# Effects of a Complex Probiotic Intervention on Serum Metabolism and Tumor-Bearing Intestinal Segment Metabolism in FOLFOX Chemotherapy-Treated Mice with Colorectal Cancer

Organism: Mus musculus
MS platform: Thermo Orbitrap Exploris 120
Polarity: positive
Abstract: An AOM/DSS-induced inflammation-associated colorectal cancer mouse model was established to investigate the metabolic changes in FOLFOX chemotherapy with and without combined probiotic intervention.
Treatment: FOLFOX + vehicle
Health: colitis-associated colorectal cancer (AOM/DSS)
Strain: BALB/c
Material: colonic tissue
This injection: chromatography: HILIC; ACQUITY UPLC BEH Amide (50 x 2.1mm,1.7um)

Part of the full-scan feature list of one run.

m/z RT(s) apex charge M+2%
226.129 192 7.9e4 - -
245.106 193 8.2e5 - -
75.055 193 6.2e5 - -
360.955 193 3.4e5 1 27
120.065 193 2.2e5 - -
184.090 193 1.7e5 - -
283.062 193 1.5e5 - -
195.076 193 1.4e5 - -
155.081 193 1.1e5 - -
158.154 193 1.0e5 - -
115.123 193 9.3e4 - -
201.117 193 9.0e4 - -
220.071 193 8.9e4 - -
196.878 193 8.2e4 - -
155.129 193 8.2e4 - -
104.070 193 6.5e5 - -
172.071 193 2.8e5 - -
207.097 193 2.3e5 - -
294.181 193 1.7e5 - -
100.075 193 1.6e5 - -
157.097 193 1.2e5 - -
87.055 193 9.6e4 - -
123.055 193 8.2e4 - -
114.077 193 8.0e4 - -
179.118 194 2.0e5 - -
130.159 194 1.6e5 - -
216.123 194 1.3e5 - -
128.082 194 1.3e5 - -
199.119 194 1.3e5 - -
266.055 194 1.1e5 - -
185.165 194 9.5e4 - -
224.892 194 8.6e4 - -
139.123 194 8.3e4 - -
112.087 195 1.3e6 1 -
147.076 195 1.3e6 1 -
230.186 195 5.7e5 1 -
152.070 195 3.6e5 - -
109.076 195 3.2e5 - -
89.071 195 2.0e5 - -
148.060 195 1.9e5 - -
88.076 195 1.7e5 - -
160.108 195 1.5e5 - -
184.003 195 1.3e5 - -
226.180 195 1.0e5 - -
188.103 195 8.9e4 - -
279.120 195 8.9e4 - -
144.982 196 5.4e5 - -
262.977 196 3.6e5 1 21
129.113 196 3.3e5 - -
106.086 196 2.6e5 - -
315.177 196 1.7e5 - -
74.060 196 1.6e5 - -
182.081 196 1.5e5 - -
168.025 196 1.1e5 - -
207.014 196 1.0e5 - -
442.958 196 8.7e4 - -
363.930 196 8.5e4 - -
123.941 196 3.0e5 - -
344.983 196 2.7e5 - -
292.175 196 2.4e5 - -
198.123 196 2.0e5 - -
89.034 196 1.8e5 - -
112.062 196 1.3e5 - -
407.228 196 1.2e5 - -
100.112 196 1.1e5 - -
139.050 196 1.0e5 - -
276.195 196 1.0e5 - -
205.061 196 9.8e4 - -
92.070 196 8.9e4 - -
165.138 196 8.3e4 - -
173.103 197 1.3e6 - -
89.107 197 1.3e6 1 -
128.070 197 6.4e5 - -
157.083 197 4.5e5 - -
156.077 197 4.2e5 - -
122.081 197 4.1e5 - -
288.203 197 4.0e5 - -
182.092 197 3.3e5 - -
148.097 197 3.1e5 - -
317.193 197 3.0e5 - -
140.118 197 2.7e5 - -
136.062 197 2.7e5 - -
146.980 197 2.6e5 - -
151.625 197 2.6e5 - -
276.166 197 2.2e5 - -
165.065 197 2.1e5 - -
103.050 197 2.0e5 - -
163.050 197 1.9e5 - -
216.134 197 1.9e5 - -
103.123 197 1.8e5 - -
310.176 197 1.6e5 - -
213.123 197 1.5e5 - -
125.071 197 1.5e5 - -
120.081 197 1.4e5 - -
200.894 197 1.3e5 - -
85.076 197 1.3e5 - -
228.195 197 1.3e5 - -
180.904 197 9.4e4 - -
117.066 197 9.3e4 - -
146.056 197 9.0e4 - -
